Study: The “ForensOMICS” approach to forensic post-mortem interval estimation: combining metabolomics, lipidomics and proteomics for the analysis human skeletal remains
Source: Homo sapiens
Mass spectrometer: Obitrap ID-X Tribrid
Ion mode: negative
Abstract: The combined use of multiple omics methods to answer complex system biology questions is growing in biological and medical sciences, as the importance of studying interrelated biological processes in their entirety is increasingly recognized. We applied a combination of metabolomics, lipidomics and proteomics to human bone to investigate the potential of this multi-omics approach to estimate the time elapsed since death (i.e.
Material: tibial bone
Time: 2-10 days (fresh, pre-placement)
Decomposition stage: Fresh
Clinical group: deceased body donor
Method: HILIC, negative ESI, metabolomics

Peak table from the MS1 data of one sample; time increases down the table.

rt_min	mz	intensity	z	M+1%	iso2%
1.44	397.087	4.4e4	-	-	-
1.46	416.282	2.1e5	1	27	3
1.46	451.308	5.6e4	-	-	-
1.46	421.278	5.4e4	-	-	-
1.46	377.300	5.4e4	-	-	-
1.46	438.287	4.3e4	-	-	-
1.47	616.350	2.3e5	1	47	16
1.47	368.081	2.2e5	1	19	-
1.47	421.297	1.4e5	1	28	-
1.47	691.534	1.4e5	1	42	21
1.47	511.174	9.7e4	1	33	11
1.47	405.302	9.7e4	1	30	-
1.47	527.288	6.1e4	-	-	-
1.47	730.436	6.0e4	1	43	29
1.47	377.243	5.7e4	-	-	-
1.47	600.373	4.7e4	1	41	-
1.47	625.448	4.6e4	1	52	-
1.47	763.573	4.5e4	1	51	26
1.48	403.287	2.0e5	1	23	-
1.48	569.334	1.2e5	1	38	15
1.48	377.294	5.7e4	-	-	-
1.48	641.374	4.7e4	1	47	-
1.48	375.256	4.1e4	1	35	96
1.48	422.111	4.0e4	-	-	-
1.51	759.522	9.3e4	1	55	-
1.51	489.265	8.5e4	-	-	-
1.51	537.114	7.0e4	-	-	-
1.51	490.098	6.8e4	-	-	-
1.51	523.236	6.2e4	-	-	-
1.51	519.298	5.7e4	-	-	-
1.51	414.118	4.8e4	-	-	-
1.51	465.074	4.3e4	-	-	-
1.52	473.253	2.4e5	1	29	-
1.52	447.256	1.7e5	-	-	-
1.52	370.074	1.4e5	1	19	-
1.55	1166.550	3.9e4	-	-	-
1.56	386.968	7.4e4	-	-	-
1.56	355.111	7.4e4	-	-	-
1.56	981.464	4.7e4	-	-	-
1.56	562.138	4.2e4	-	-	-
1.56	944.451	4.0e4	-	-	-
1.57	925.442	9.9e4	1	85	-
1.57	771.368	4.9e4	-	-	-
1.57	1011.484	4.5e4	-	-	-
1.57	1069.492	4.4e4	-	-	-
1.57	456.158	4.4e4	-	-	-
1.57	1074.490	4.3e4	-	-	-
1.58	364.966	5.7e4	-	-	-
1.58	1111.511	5.1e4	-	-	-
1.58	966.471	4.6e4	-	-	-
1.59	407.167	1.5e5	-	-	-
1.59	399.125	8.1e4	-	-	-
1.59	604.185	6.6e4	-	-	-
1.59	984.455	6.3e4	-	-	-
1.59	699.318	6.0e4	-	-	-
1.59	411.125	5.5e4	-	-	-
1.59	1004.471	4.8e4	-	-	-
1.59	373.110	4.6e4	-	-	-
1.59	842.380	4.5e4	-	-	-
1.59	397.146	4.5e4	-	-	-
1.59	375.126	4.4e4	-	-	-
1.59	982.457	4.4e4	-	-	-
1.59	1137.533	4.2e4	-	-	-
1.59	361.110	3.9e4	-	-	-
1.60	637.322	1.4e5	1	51	-
1.60	579.161	1.2e5	-	-	-
1.60	473.200	7.0e4	-	-	-
1.60	798.424	6.4e4	-	-	-
1.60	920.450	6.4e4	-	-	-
1.60	473.289	6.4e4	-	-	-
1.60	1040.481	5.0e4	-	-	-
1.60	862.403	4.5e4	-	-	-
1.60	415.120	4.5e4	-	-	-
1.60	1124.531	4.3e4	-	-	-
1.60	1017.466	4.1e4	-	-	-
1.61	549.165	2.1e5	1	25	-
1.61	487.305	1.4e5	-	-	-
1.61	455.188	9.8e4	-	-	-
1.61	357.115	8.0e4	-	-	-
1.61	764.356	6.7e4	-	-	-
1.61	668.361	6.5e4	-	-	-
1.62	455.100	1.2e5	-	-	-
1.62	661.243	1.2e5	-	-	-
1.62	710.312	1.0e5	-	-	-
1.62	567.202	9.1e4	-	-	-
1.62	579.201	8.9e4	-	-	-
1.62	595.274	8.3e4	-	-	-
1.62	695.298	8.1e4	-	-	-
1.62	513.194	7.6e4	-	-	-
1.62	712.366	7.2e4	-	-	-
1.62	849.409	6.0e4	-	-	-
1.62	799.427	5.8e4	-	-	-
1.62	780.349	5.8e4	-	-	-
1.62	476.961	5.8e4	-	-	-
1.62	707.298	5.2e4	-	-	-
1.62	873.607	4.7e4	-	-	-
1.62	751.408	4.7e4	-	-	-
1.62	822.361	4.3e4	-	-	-
1.63	610.244	1.4e5	-	-	-
1.63	625.243	1.4e5	-	-	-
1.63	553.186	1.4e5	-	-	-
1.63	597.211	1.2e5	-	-	-
1.63	640.254	1.2e5	-	-	-
1.63	482.149	1.2e5	-	-	-
1.63	437.177	1.2e5	-	-	-
1.63	498.943	1.0e5	-	-	-
1.63	529.225	9.4e4	-	-	-
1.63	654.269	9.3e4	-	-	-
1.63	794.365	9.3e4	-	-	-
1.63	665.326	9.3e4	-	-	-
1.63	725.308	9.0e4	-	-	-
1.63	512.159	8.9e4	-	-	-
1.63	565.222	8.7e4	-	-	-
1.63	470.149	8.6e4	-	-	-
1.63	495.183	8.5e4	-	-	-
1.63	405.266	8.4e4	-	-	-
1.63	523.213	8.4e4	-	-	-
1.63	695.242	8.2e4	-	-	-
1.63	501.360	8.1e4	-	-	-
1.63	725.345	8.1e4	-	-	-
1.63	627.259	7.9e4	-	-	-
1.63	421.297	7.2e4	-	-	-
1.63	736.363	6.6e4	-	-	-
1.63	722.346	6.0e4	-	-	-
1.63	403.287	5.8e4	-	-	-
1.63	737.307	5.6e4	-	-	-
1.63	825.411	5.4e4	-	-	-
1.63	816.388	5.2e4	-	-	-
1.63	621.298	4.9e4	-	-	-
1.63	720.368	4.9e4	-	-	-
1.63	535.178	4.6e4	-	-	-
1.63	723.291	4.5e4	-	-	-
1.64	539.207	2.3e5	-	-	-
1.64	583.232	2.2e5	-	-	-
1.64	567.238	2.2e5	-	-	-
1.64	484.164	2.2e5	-	-	-
1.64	541.223	2.1e5	-	-	-
1.64	555.238	2.1e5	-	-	-
1.64	498.180	1.8e5	-	-	-
1.64	439.193	1.8e5	-	-	-
1.64	668.285	1.8e5	-	-	-
1.64	454.154	1.7e5	-	-	-
1.64	638.275	1.7e5	-	-	-
1.64	540.190	1.6e5	-	-	-
1.64	569.217	1.6e5	-	-	-
1.64	611.227	1.6e5	-	-	-
1.64	383.117	1.6e5	-	-	-
1.64	457.204	1.6e5	-	-	-
1.64	595.232	1.5e5	-	-	-
1.64	597.248	1.5e5	-	-	-
1.64	468.170	1.5e5	-	-	-
1.64	459.220	1.5e5	-	-	-
1.64	526.174	1.5e5	-	-	-
1.64	496.164	1.5e5	-	-	-
1.64	624.260	1.4e5	-	-	-
1.64	425.127	1.4e5	-	-	-
1.64	609.248	1.4e5	-	-	-
1.64	666.269	1.3e5	-	-	-
1.64	399.111	1.3e5	-	-	-
1.64	607.232	1.3e5	-	-	-
1.64	579.238	1.2e5	-	-	-
1.64	428.176	1.2e5	-	-	-
1.64	612.261	1.1e5	-	-	-
1.64	511.214	1.1e5	-	-	-
1.64	555.203	1.1e5	-	-	-
1.64	569.254	1.1e5	-	-	-
1.64	441.122	1.1e5	-	-	-
1.64	667.306	1.1e5	-	-	-
1.64	514.175	1.0e5	-	-	-
1.64	429.122	1.0e5	-	-	-
1.64	527.208	9.9e4	-	-	-
1.64	709.313	9.9e4	-	-	-
1.64	723.328	9.8e4	-	-	-
1.64	485.148	9.8e4	-	-	-
1.64	584.267	9.2e4	-	-	-
1.64	479.188	9.1e4	-	-	-
1.64	697.312	9.1e4	-	-	-
1.64	486.180	8.9e4	-	-	-
1.64	477.360	8.8e4	-	-	-
1.64	780.387	8.7e4	-	-	-
1.64	638.239	8.7e4	-	-	-
1.64	551.207	8.6e4	-	-	-
1.64	636.259	8.4e4	-	-	-
1.64	385.221	8.1e4	-	-	-
1.64	705.318	8.1e4	-	-	-
1.64	458.186	7.9e4	-	-	-
1.64	1041.496	7.7e4	-	-	-
1.64	613.243	7.5e4	-	-	-
1.64	676.244	7.5e4	-	-	-
1.64	752.357	7.5e4	-	-	-
1.64	507.218	7.2e4	-	-	-
1.64	467.137	7.2e4	-	-	-
1.64	681.281	7.1e4	-	-	-
1.64	471.133	6.9e4	-	-	-
1.64	677.325	6.8e4	-	-	-
1.64	650.273	6.6e4	-	-	-
1.64	582.251	6.6e4	-	-	-
1.64	453.173	6.5e4	-	-	-
1.64	571.233	5.8e4	-	-	-
1.64	519.370	5.6e4	-	-	-
1.64	521.198	5.6e4	-	-	-
1.64	941.435	5.6e4	-	-	-
1.64	890.439	5.4e4	-	-	-
1.64	669.319	5.2e4	-	-	-
1.64	721.314	4.9e4	-	-	-
1.64	669.359	4.3e4	-	-	-
1.65	465.208	2.2e5	-	-	-
1.65	456.170	2.2e5	-	-	-
1.65	467.225	2.1e5	-	-	-
1.65	640.291	2.0e5	-	-	-
1.65	411.148	2.0e5	-	-	-
1.65	469.153	2.0e5	-	-	-
1.65	470.185	1.9e5	-	-	-
1.65	453.158	1.9e5	-	-	-
1.65	439.143	1.8e5	-	-	-
1.65	471.169	1.7e5	-	-	-
1.65	483.220	1.7e5	-	-	-
1.65	457.153	1.6e5	-	-	-
1.65	483.169	1.6e5	-	-	-
1.65	745.239	1.6e5	-	-	-
1.65	526.210	1.6e5	-	-	-
1.65	387.112	1.5e5	-	-	-
1.65	554.205	1.5e5	-	-	-
1.65	539.245	1.5e5	-	-	-
1.65	455.138	1.4e5	-	-	-
1.65	538.211	1.4e5	-	-	-
1.65	443.138	1.4e5	-	-	-
1.65	528.190	1.3e5	-	-	-
1.65	573.362	1.3e5	-	-	-
1.65	525.229	1.2e5	-	-	-
1.65	415.143	1.2e5	-	-	-
1.65	454.192	1.2e5	-	-	-
1.65	598.283	1.2e5	-	-	-
1.65	372.101	1.2e5	-	-	-
1.65	580.272	1.1e5	-	-	-
1.65	411.111	1.1e5	-	-	-
1.65	568.273	1.0e5	-	-	-
1.65	709.355	1.0e5	-	-	-
1.65	611.265	9.8e4	-	-	-
1.65	481.204	9.7e4	-	-	-
1.65	654.306	9.7e4	-	-	-
1.65	581.255	9.5e4	-	-	-
1.65	666.305	8.7e4	-	-	-
1.65	429.159	8.6e4	-	-	-
1.65	610.281	8.5e4	-	-	-
1.65	540.226	8.4e4	-	-	-
1.65	515.245	8.4e4	-	-	-
1.65	417.071	8.2e4	-	-	-
1.65	594.287	8.1e4	-	-	-
1.65	494.185	8.1e4	-	-	-
1.65	499.214	7.9e4	-	-	-
1.65	681.319	7.7e4	-	-	-
1.65	592.273	7.7e4	-	-	-
1.65	524.247	7.6e4	-	-	-
1.65	651.310	7.6e4	-	-	-
1.65	384.101	7.6e4	-	-	-
1.65	683.333	7.3e4	-	-	-
1.65	542.206	7.0e4	-	-	-
1.65	537.192	6.9e4	-	-	-
1.65	471.220	6.8e4	-	-	-
1.65	686.340	6.8e4	-	-	-
1.65	552.190	6.7e4	-	-	-
1.65	398.166	5.9e4	-	-	-
1.65	357.189	5.8e4	-	-	-
1.65	649.329	5.7e4	-	-	-
1.65	766.373	5.2e4	-	-	-
1.65	554.257	4.9e4	-	-	-
1.66	484.201	2.3e5	1	25	-
1.66	442.192	1.6e5	-	-	-
1.66	510.217	1.4e5	-	-	-
1.66	421.216	1.4e5	-	-	-
1.66	527.245	1.4e5	-	-	-
1.66	582.288	1.3e5	-	-	-
1.66	624.297	1.3e5	-	-	-
1.66	583.270	1.2e5	-	-	-
1.66	513.230	1.2e5	-	-	-
1.66	493.240	1.1e5	-	-	-
1.66	440.176	9.5e4	-	-	-
1.66	468.207	9.3e4	-	-	-
1.66	425.215	9.1e4	-	-	-
1.66	469.206	9.0e4	-	-	-
1.66	537.232	9.0e4	-	-	-
1.66	667.341	8.7e4	-	-	-
1.66	598.015	8.6e4	-	-	-
1.66	439.230	8.4e4	-	-	-
1.66	570.288	8.4e4	-	-	-
1.66	354.090	8.3e4	-	-	-
1.66	414.111	8.3e4	-	-	-
1.66	584.303	7.8e4	-	-	-
1.66	398.116	7.6e4	-	-	-
1.66	353.145	6.7e4	-	-	-
1.66	679.340	6.4e4	-	-	-
1.66	407.205	6.2e4	-	-	-
1.66	357.140	5.9e4	-	-	-
1.66	623.315	5.4e4	-	-	-
1.66	620.303	4.7e4	-	-	-
1.67	369.227	2.2e5	-	-	-
1.67	396.187	2.1e5	-	-	-
1.67	410.203	2.0e5	-	-	-
1.67	444.971	1.9e5	-	-	-
1.67	356.106	1.4e5	-	-	-
1.67	425.164	1.2e5	-	-	-
1.67	455.225	1.2e5	-	-	-
1.67	368.192	1.1e5	-	-	-
1.67	498.217	1.1e5	-	-	-
1.67	509.235	1.1e5	-	-	-
1.67	455.174	1.1e5	-	-	-
1.67	384.187	1.0e5	-	-	-
1.67	408.187	9.9e4	-	-	-
1.67	357.263	9.7e4	-	-	-
1.67	486.218	8.8e4	-	-	-
1.67	557.255	8.7e4	-	-	-
1.67	365.195	8.6e4	-	-	-
1.67	383.206	7.9e4	-	-	-
1.67	415.232	7.9e4	-	-	-
1.67	538.263	7.7e4	-	-	-
1.67	400.182	7.6e4	-	-	-
1.67	608.260	7.5e4	-	-	-
1.67	401.165	7.3e4	-	-	-
1.67	395.242	6.4e4	-	-	-
1.67	354.176	6.3e4	-	-	-
1.67	472.202	6.0e4	-	-	-
1.67	381.190	6.0e4	-	-	-
1.67	467.174	5.7e4	-	-	-
1.67	572.268	5.2e4	-	-	-
1.67	397.257	5.0e4	-	-	-
1.68	426.198	1.7e5	-	-	-
1.68	367.211	1.6e5	-	-	-
1.68	355.211	1.6e5	-	-	-
1.68	497.235	1.5e5	-	-	-
1.68	499.251	1.5e5	-	-	-
1.68	485.235	1.4e5	-	-	-
1.68	440.213	1.4e5	-	-	-
1.68	469.240	1.4e5	-	-	-
1.68	541.260	1.4e5	-	-	-
1.68	412.182	1.3e5	-	-	-
1.68	654.107	1.3e5	-	-	-
1.68	427.180	1.3e5	-	-	-
1.68	481.240	1.3e5	-	-	-
1.68	379.247	1.3e5	-	-	-
1.68	377.232	1.2e5	-	-	-
1.68	483.256	1.2e5	-	-	-
1.68	370.121	1.2e5	-	-	-
1.68	564.276	1.2e5	-	-	-
1.68	438.197	1.1e5	-	-	-
1.68	355.247	1.1e5	-	-	-
1.68	382.171	1.1e5	-	-	-
1.68	385.171	1.1e5	-	-	-
1.68	380.192	1.0e5	-	-	-
1.68	547.251	1.0e5	-	-	-
1.68	681.356	1.0e5	-	-	-
1.68	523.251	1.0e5	-	-	-
1.68	453.210	9.6e4	-	-	-
1.68	453.245	9.4e4	-	-	-
1.68	552.278	9.2e4	-	-	-
1.68	410.166	8.9e4	-	-	-
1.68	540.278	8.8e4	-	-	-
1.68	711.366	8.6e4	-	-	-
1.68	501.267	8.6e4	-	-	-
1.68	543.277	8.6e4	-	-	-
1.68	371.155	8.4e4	-	-	-
1.68	500.234	7.7e4	-	-	-
1.68	424.182	7.6e4	-	-	-
1.68	430.193	7.5e4	-	-	-
1.68	738.378	7.4e4	-	-	-
1.68	457.191	7.3e4	-	-	-
1.68	482.224	7.3e4	-	-	-
1.68	571.346	6.8e4	-	-	-
1.68	371.242	6.7e4	-	-	-
1.68	381.263	6.5e4	-	-	-
1.68	368.156	6.4e4	-	-	-
1.68	600.334	6.3e4	-	-	-
1.68	451.196	6.3e4	-	-	-
1.68	436.218	6.1e4	-	-	-
1.68	359.206	6.1e4	-	-	-
1.68	636.334	5.4e4	-	-	-
1.68	665.361	5.3e4	-	-	-
1.68	480.207	5.1e4	-	-	-
1.68	427.232	4.9e4	-	-	-
1.68	660.297	4.9e4	-	-	-
1.68	378.177	4.5e4	-	-	-
1.69	555.276	1.8e5	1	41	-
1.69	456.207	1.8e5	-	-	-
1.69	497.271	1.8e5	-	-	-
1.69	428.213	1.6e5	-	-	-
1.69	490.229	1.6e5	-	-	-
1.69	553.260	1.6e5	-	-	-
1.69	511.250	1.4e5	-	-	-
1.69	412.218	1.4e5	-	-	-
1.69	414.198	1.4e5	-	-	-
1.69	695.335	1.4e5	-	-	-
1.69	370.208	1.4e5	-	-	-
1.69	470.224	1.3e5	-	-	-
1.69	441.195	1.3e5	-	-	-
1.69	370.172	1.2e5	-	-	-
1.69	539.282	1.2e5	-	-	-
1.69	380.975	1.1e5	-	-	-
1.69	422.202	1.1e5	-	-	-
1.69	396.223	1.1e5	-	-	-
1.69	507.256	1.0e5	-	-	-
